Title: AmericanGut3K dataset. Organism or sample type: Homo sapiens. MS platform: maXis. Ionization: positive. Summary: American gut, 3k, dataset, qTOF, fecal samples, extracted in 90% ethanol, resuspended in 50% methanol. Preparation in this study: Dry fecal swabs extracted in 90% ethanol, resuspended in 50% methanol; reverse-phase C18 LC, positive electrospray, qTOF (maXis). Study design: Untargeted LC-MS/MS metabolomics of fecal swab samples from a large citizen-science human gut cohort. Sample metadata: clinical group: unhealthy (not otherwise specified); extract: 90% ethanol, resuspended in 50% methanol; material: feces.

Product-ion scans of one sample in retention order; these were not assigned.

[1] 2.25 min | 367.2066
m/e & RA % \\
365.1795 & 100 \\
347.1665 & 44 \\
324.2016 & 25 \\
348.1709 & 7 \\
110.0710 & 5 \\
219.1479 & 4 \\
159.0815 & 4 \\
164.0729 & 4 \\
255.0832 & 4 \\
219.0512 & 3 \\
325.2117 & 3 \\
86.0618 & 3 \\
195.0901 & 3 \\
355.2242 & 3 \\
223.0881 & 3 \\
251.1069 & 3 \\
348.0964 & 3 \\
364.3398 & 3 \\
330.2856 & 3 \\
193.0352 & 3 \\
116.0704 & 2 \\
139.0466 & 2 \\
283.1656 & 2 \\
312.6663 & 2 \\
201.0848 & 2 \\
267.1953 & 2 \\
337.2046 & 2 \\
162.0845 & 2 \\
276.8791 & 2 \\
326.6519 & 2 \\
349.1362 & 2 \\
365.0654 & 2 \\
189.0536 & 2 \\
315.1839 & 2 \\
218.0801 & 2 \\
284.0898 & 2 \\

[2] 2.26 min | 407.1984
m/e & RA % \\
347.1643 & 100 \\
405.1766 & 24 \\
348.1713 & 18 \\
187.0899 & 15 \\
251.0676 & 13 \\
188.0721 & 12 \\
169.0485 & 11 \\
243.9418 & 10 \\
319.1375 & 10 \\
323.2103 & 10 \\
299.1044 & 10 \\
198.0814 & 9 \\
305.1354 & 9 \\
147.0705 & 9 \\
204.0627 & 9 \\
208.0569 & 9 \\
265.0827 & 9 \\
223.1142 & 8 \\
338.1861 & 8 \\
107.0840 & 8 \\
179.1191 & 8 \\
304.1544 & 8 \\
310.1714 & 8 \\
195.1231 & 8 \\
260.1650 & 8 \\
371.1769 & 8 \\
161.0675 & 8 \\
280.1183 & 8 \\
389.1141 & 8 \\
95.0107 & 7 \\
245.1019 & 7 \\
270.1694 & 7 \\
314.3252 & 7 \\
317.9826 & 7 \\
349.1574 & 7 \\
351.1689 & 7 \\

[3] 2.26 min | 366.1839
m/e & RA % \\
347.1644 & 100 \\
366.1803 & 56 \\
348.1734 & 38 \\
364.1806 & 18 \\
324.2011 & 15 \\
251.1471 & 12 \\
130.0591 & 9 \\
249.0988 & 9 \\
120.0789 & 9 \\
223.1499 & 8 \\
349.1689 & 7 \\
235.9025 & 6 \\
234.1101 & 6 \\
322.0363 & 6 \\
106.0478 & 6 \\
215.0161 & 6 \\
161.1130 & 6 \\
208.0987 & 6 \\
219.1552 & 6 \\
347.0770 & 6 \\
209.0533 & 5 \\
235.1149 & 5 \\
324.1381 & 5 \\
84.9580 & 5 \\
95.0491 & 5 \\
212.1109 & 5 \\
321.1210 & 5 \\
344.9993 & 5 \\
137.0614 & 5 \\
86.0942 & 5 \\
110.0692 & 5 \\
321.1477 & 5 \\
333.1665 & 5 \\
207.0508 & 5 \\
283.0964 & 5 \\
347.1022 & 5 \\

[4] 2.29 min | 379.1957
m/e & RA % \\
379.1935 & 100 \\
361.1449 & 26 \\
377.1416 & 22 \\
116.0704 & 22 \\
377.1818 & 13 \\
360.1722 & 11 \\
315.0945 & 10 \\
114.0603 & 9 \\
261.1397 & 9 \\
120.0791 & 9 \\
290.1594 & 8 \\
188.0737 & 8 \\
215.1910 & 7 \\
297.1328 & 7 \\
359.1395 & 7 \\
362.1537 & 7 \\
335.1195 & 6 \\
259.0619 & 6 \\
150.0664 & 6 \\
209.1158 & 6 \\
126.0906 & 6 \\
171.0599 & 6 \\
87.0758 & 6 \\
281.9441 & 6 \\
218.1107 & 5 \\
274.0956 & 5 \\
357.1828 & 5 \\
160.0645 & 5 \\
193.0294 & 5 \\
209.0945 & 5 \\
272.9944 & 5 \\
292.1524 & 5 \\
363.1345 & 5 \\
180.0970 & 5 \\
110.0577 & 5 \\
166.0843 & 5 \\

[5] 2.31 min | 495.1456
m/e & RA % \\
495.1507 & 100 \\
375.1964 & 13 \\
493.1739 & 9 \\
478.2003 & 7 \\
216.0506 & 7 \\
354.2117 & 6 \\
492.1704 & 6 \\
299.1371 & 5 \\
344.8537 & 5 \\
347.1707 & 5 \\
415.4864 & 5 \\
450.3233 & 5 \\
492.2440 & 5 \\
325.1012 & 5 \\
462.1731 & 5 \\
337.0976 & 5 \\
493.2099 & 5 \\
203.0978 & 5 \\
228.9745 & 5 \\
469.1415 & 5 \\
158.0653 & 5 \\
198.0891 & 5 \\
370.2164 & 5 \\
406.1404 & 5 \\
416.7265 & 5 \\
457.2493 & 5 \\
207.0877 & 4 \\
118.0705 & 4 \\
151.0628 & 4 \\
396.1800 & 4 \\
109.0756 & 4 \\
156.0691 & 4 \\
207.9920 & 4 \\
222.1269 & 4 \\
251.0981 & 4 \\
278.1211 & 4 \\

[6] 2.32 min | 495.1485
m/e & RA % \\
495.1470 & 100 \\
375.1956 & 14 \\
493.1519 & 11 \\
227.1192 & 6 \\
479.2071 & 6 \\
376.2022 & 5 \\
457.6848 & 5 \\
376.1209 & 5 \\
380.2036 & 5 \\
147.1101 & 5 \\
330.8083 & 4 \\
449.1766 & 4 \\
416.2865 & 4 \\
156.0763 & 4 \\
280.8643 & 4 \\
140.0825 & 4 \\
215.1420 & 4 \\
293.1001 & 4 \\
320.9776 & 4 \\
319.1422 & 4 \\
474.0424 & 4 \\
116.0714 & 4 \\
239.1055 & 4 \\
339.1089 & 4 \\
183.0729 & 4 \\
376.1547 & 4 \\
121.1305 & 3 \\
184.0793 & 3 \\
272.0874 & 3 \\
305.0940 & 3 \\
326.1470 & 3 \\
347.1717 & 3 \\
388.2298 & 3 \\
492.1364 & 3 \\
111.0432 & 3 \\
113.0914 & 3 \\

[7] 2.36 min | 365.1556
m/e & RA % \\
365.1563 & 100 \\
363.1612 & 77 \\
305.1571 & 6 \\
207.0525 & 2 \\
251.0808 & 2 \\

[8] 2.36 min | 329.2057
m/e & RA % \\
133.0851 & 100 \\
89.0594 & 92 \\
327.2000 & 83 \\
177.1110 & 39 \\
134.0887 & 8 \\
221.1376 & 7 \\
283.1741 & 7 \\
239.1476 & 6 \\
90.0628 & 6 \\
178.1141 & 6 \\
329.2049 & 3 \\
87.0441 & 2 \\

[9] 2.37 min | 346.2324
m/e & RA % \\
327.2003 & 100 \\
89.0595 & 49 \\
133.0851 & 47 \\
328.2037 & 32 \\
177.1111 & 19 \\
183.0768 & 8 \\
221.1368 & 6 \\
329.2072 & 6 \\
344.2272 & 5 \\
134.0885 & 5 \\
90.0625 & 4 \\
283.1744 & 4 \\
239.1483 & 3 \\
178.1142 & 2 \\

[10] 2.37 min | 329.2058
m/e & RA % \\
133.0852 & 100 \\
89.0595 & 91 \\
327.2005 & 89 \\
177.1109 & 39 \\
134.0890 & 9 \\
283.1752 & 7 \\
221.1375 & 7 \\
178.1151 & 7 \\
239.1484 & 6 \\
90.0629 & 5 \\
329.2046 & 4 \\
87.0439 & 2 \\
195.1227 & 2 \\
107.0696 & 2 \\

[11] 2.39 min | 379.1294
m/e & RA % \\
379.1308 & 100 \\
377.1404 & 88 \\
319.1365 & 16 \\
277.0957 & 13 \\
233.0735 & 6 \\
177.0408 & 6 \\
221.0719 & 6 \\
251.0838 & 5 \\
207.0531 & 4 \\
227.2017 & 4 \\
201.1198 & 4 \\
215.1347 & 4 \\
293.0634 & 4 \\
247.0873 & 3 \\
320.1399 & 3 \\
278.1032 & 3 \\
321.1169 & 3 \\
216.1216 & 3 \\
208.0541 & 3 \\
239.0807 & 3 \\
322.1183 & 3 \\
291.1150 & 3 \\
141.8754 & 3 \\
86.0921 & 2 \\
261.1290 & 2 \\
265.0908 & 2 \\
249.0434 & 2 \\
139.1107 & 2 \\
247.0620 & 2 \\
286.1165 & 2 \\
188.0803 & 2 \\
217.0979 & 2 \\
163.0829 & 2 \\
205.0331 & 2 \\
129.0522 & 2 \\
137.0493 & 2 \\

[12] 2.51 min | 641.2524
m/e & RA % \\
371.2270 & 100 \\
133.0857 & 24 \\
89.0594 & 17 \\
372.2293 & 16 \\
271.0307 & 16 \\
156.0103 & 14 \\
177.1107 & 9 \\
373.2300 & 4 \\
327.2032 & 2 \\
134.0884 & 2 \\
221.1368 & 2 \\

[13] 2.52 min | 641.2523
m/e & RA % \\
371.2265 & 100 \\
133.0852 & 21 \\
372.2299 & 16 \\
89.0597 & 16 \\
271.0313 & 13 \\
177.1117 & 12 \\
156.0109 & 11 \\
221.1367 & 3 \\

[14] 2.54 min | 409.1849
m/e & RA % \\
407.1879 & 100 \\
349.1822 & 12 \\
409.1877 & 7 \\
350.1856 & 3 \\

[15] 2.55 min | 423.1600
m/e & RA % \\
421.1674 & 100 \\
423.1602 & 58 \\
363.1637 & 20 \\
421.1172 & 5 \\
321.1219 & 5 \\
305.1535 & 3 \\
207.0526 & 3 \\
295.2430 & 2 \\

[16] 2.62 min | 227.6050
m/e & RA % \\
205.0899 & 100 \\
161.0647 & 71 \\
183.0768 & 49 \\
207.0549 & 44 \\
163.0271 & 22 \\
189.0421 & 20 \\
181.0386 & 16 \\
126.0432 & 11 \\
139.0504 & 11 \\
225.0658 & 9 \\
148.0545 & 9 \\
174.0785 & 7 \\
145.0161 & 6 \\
206.0923 & 6 \\
185.0730 & 5 \\
184.0830 & 4 \\
176.9788 & 3 \\
187.0235 & 3 \\
196.0876 & 3 \\

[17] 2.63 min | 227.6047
m/e & RA % \\
205.0900 & 100 \\
161.0629 & 53 \\
183.0769 & 41 \\
207.0529 & 40 \\
163.0274 & 21 \\
145.0154 & 19 \\
189.0407 & 17 \\
181.0375 & 12 \\
139.0517 & 10 \\
148.0550 & 9 \\
225.0627 & 9 \\
174.0710 & 9 \\
196.0876 & 8 \\
89.0594 & 7 \\
221.0694 & 5 \\
152.0581 & 4 \\
218.0988 & 4 \\
206.0826 & 3 \\
162.0652 & 3 \\
161.0010 & 3 \\
184.0857 & 3 \\
160.0597 & 3 \\

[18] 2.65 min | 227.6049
m/e & RA % \\
205.0913 & 100 \\
183.0785 & 48 \\
161.0643 & 41 \\
207.0536 & 36 \\
189.0426 & 17 \\
163.0263 & 14 \\
181.0408 & 11 \\
145.0144 & 10 \\
205.0490 & 9 \\
225.0697 & 7 \\
139.0558 & 7 \\
186.9559 & 6 \\
162.0692 & 6 \\
148.0559 & 5 \\
149.0220 & 5 \\
161.0429 & 5 \\
184.0822 & 5 \\
163.1069 & 5 \\
216.9712 & 4 \\
137.0112 & 4 \\
185.0758 & 4 \\
208.0543 & 4 \\
208.2003 & 4 \\
177.0485 & 4 \\
95.0845 & 3 \\
126.0880 & 3 \\
126.0487 & 3 \\
167.0248 & 3 \\
141.0470 & 3 \\
81.0340 & 3 \\
181.1179 & 3 \\
196.0794 & 3 \\
206.0875 & 3 \\

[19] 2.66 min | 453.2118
m/e & RA % \\
451.2143 & 100 \\
393.2089 & 14 \\
453.2152 & 7 \\

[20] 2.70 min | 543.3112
m/e & RA % \\
541.2842 & 100 \\
523.2675 & 31 \\
543.3168 & 27 \\
500.3101 & 24 \\
497.2288 & 12 \\
524.2736 & 8 \\
116.0704 & 8 \\
501.3096 & 6 \\
207.0494 & 6 \\
189.0464 & 5 \\
229.1539 & 5 \\
159.0712 & 5 \\
277.0713 & 5 \\
541.2069 & 5 \\
163.0266 & 5 \\
233.0726 & 5 \\
379.1413 & 4 \\
317.1936 & 4 \\
481.2696 & 4 \\
530.2210 & 4 \\
97.0667 & 4 \\
84.0828 & 4 \\
227.1027 & 4 \\
265.0898 & 4 \\
453.1998 & 4 \\
477.1086 & 3 \\
89.0596 & 3 \\
174.0184 & 3 \\
185.1297 & 3 \\
218.1078 & 3 \\
231.0546 & 3 \\
355.1973 & 3 \\
448.2069 & 3 \\
498.2252 & 3 \\
203.1065 & 3 \\
312.2295 & 3 \\

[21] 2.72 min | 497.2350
m/e & RA % \\
497.2352 & 100 \\
495.2420 & 55 \\
249.1151 & 3 \\
494.2855 & 2 \\
299.0961 & 1 \\

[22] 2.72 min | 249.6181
m/e & RA % \\
227.1032 & 100 \\
207.0535 & 51 \\
205.0900 & 39 \\
233.0674 & 36 \\
161.0651 & 35 \\
183.0762 & 28 \\
163.0286 & 20 \\
189.0433 & 17 \\
145.0163 & 12 \\
181.0348 & 11 \\
225.0645 & 9 \\
174.0709 & 8 \\
126.0406 & 8 \\
196.0910 & 6 \\
231.0520 & 6 \\
89.0578 & 6 \\
139.0522 & 5 \\
195.0545 & 4 \\
228.1034 & 4 \\
223.0452 & 4 \\
199.0092 & 3 \\
208.0574 & 3 \\
174.1914 & 3 \\
193.0607 & 3 \\

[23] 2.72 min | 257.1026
m/e & RA % \\
257.1029 & 100 \\
182.0576 & 33 \\
205.0172 & 28 \\
147.0384 & 23 \\
204.0682 & 23 \\
160.0453 & 21 \\
138.0342 & 16 \\
234.0893 & 12 \\
231.0301 & 12 \\
89.0620 & 12 \\
249.0287 & 10 \\
240.1949 & 9 \\
203.0036 & 8 \\
132.9599 & 7 \\
177.1303 & 7 \\
148.0383 & 7 \\
207.0146 & 7 \\
153.0616 & 7 \\
140.0259 & 7 \\
178.9985 & 7 \\
176.9857 & 6 \\
100.9800 & 6 \\
161.0453 & 5 \\
226.0819 & 5 \\
223.1014 & 5 \\
125.0269 & 5 \\
85.0837 & 5 \\
211.0684 & 5 \\
84.0797 & 5 \\
114.9462 & 5 \\
111.0800 & 4 \\

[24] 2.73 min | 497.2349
m/e & RA % \\
497.2362 & 100 \\
495.2408 & 66 \\
494.2839 & 6 \\
437.2347 & 1 \\

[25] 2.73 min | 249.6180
m/e & RA % \\
227.1028 & 100 \\
207.0551 & 48 \\
205.0896 & 34 \\
161.0640 & 29 \\
163.0267 & 24 \\
233.0688 & 24 \\
139.0521 & 22 \\
183.0793 & 22 \\
189.0433 & 19 \\
145.0151 & 13 \\
181.0366 & 10 \\
225.0645 & 10 \\
89.0587 & 8 \\
227.0687 & 7 \\
206.0943 & 5 \\
196.0849 & 5 \\
148.0576 & 5 \\
174.0711 & 4 \\
160.0575 & 4 \\
218.0995 & 4 \\

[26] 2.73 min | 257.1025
m/e & RA % \\
257.1013 & 100 \\
147.0373 & 61 \\
182.0578 & 44 \\
235.0874 & 32 \\
205.0158 & 30 \\
204.0722 & 24 \\
249.0402 & 23 \\
160.0430 & 19 \\
159.9987 & 11 \\
178.9980 & 11 \\
181.0607 & 10 \\
146.0377 & 9 \\
159.8200 & 9 \\
226.1037 & 9 \\
138.0326 & 8 \\
205.0870 & 8 \\
223.1373 & 8 \\
247.0259 & 8 \\
134.0314 & 8 \\
160.9928 & 8 \\
248.0270 & 8 \\
250.0456 & 7 \\
247.0477 & 7 \\
157.9810 & 7 \\
161.0640 & 7 \\
240.1936 & 7 \\
159.0355 & 6 \\
148.0450 & 6 \\
121.0226 & 6 \\
251.0812 & 6 \\
126.0254 & 6 \\
116.9635 & 6 \\
204.0478 & 6 \\
132.9566 & 5 \\
142.0738 & 5 \\
163.0715 & 5 \\

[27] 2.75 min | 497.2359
m/e & RA % \\
495.2409 & 100 \\
497.2371 & 19 \\
437.2353 & 9 \\
438.2394 & 3 \\

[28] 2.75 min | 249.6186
m/e & RA % \\
227.1044 & 100 \\
205.0917 & 57 \\
207.0526 & 42 \\
183.0778 & 37 \\
233.0688 & 35 \\
161.0658 & 30 \\
145.0184 & 20 \\
163.0271 & 15 \\
189.0434 & 11 \\
139.0509 & 10 \\
196.0809 & 9 \\
225.0654 & 8 \\
160.0563 & 7 \\
126.0425 & 6 \\
174.0018 & 5 \\
248.1159 & 5 \\
157.1212 & 5 \\
232.9115 & 5 \\
182.0387 & 5 \\
174.0718 & 4 \\
208.0577 & 4 \\
217.0397 & 4 \\
234.1327 & 4 \\
212.8157 & 4 \\
125.1059 & 4 \\
100.0770 & 4 \\
163.1124 & 4 \\
190.0557 & 4 \\
99.1048 & 3 \\
228.1030 & 3 \\
203.0544 & 3 \\
208.0908 & 3 \\
153.0926 & 3 \\
196.0295 & 3 \\

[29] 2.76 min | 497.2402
m/e & RA % \\
495.2410 & 100 \\
437.2344 & 12 \\
497.2419 & 8 \\
438.2402 & 2 \\

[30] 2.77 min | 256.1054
m/e & RA % \\
256.1053 & 100 \\
227.1009 & 22 \\
147.0375 & 20 \\
183.0792 & 19 \\
161.0650 & 16 \\
139.0529 & 12 \\
205.0940 & 11 \\
181.0659 & 11 \\
168.0530 & 8 \\
182.0565 & 7 \\
138.0286 & 7 \\
225.0873 & 7 \\
163.0310 & 7 \\
177.0418 & 7 \\
159.0273 & 7 \\
251.0796 & 7 \\
165.0280 & 6 \\
174.0724 & 6 \\
148.0592 & 6 \\
235.0910 & 5 \\
225.0673 & 5 \\
226.8049 & 5 \\
103.0758 & 5 \\
159.0497 & 4 \\
207.0501 & 4 \\
163.0910 & 4 \\
196.0806 & 4 \\
157.0426 & 4 \\
190.0677 & 4 \\
155.0485 & 4 \\
163.0607 & 4 \\
189.0505 & 4 \\
212.9650 & 4 \\
233.0679 & 4 \\
133.0027 & 3 \\
210.1144 & 3 \\
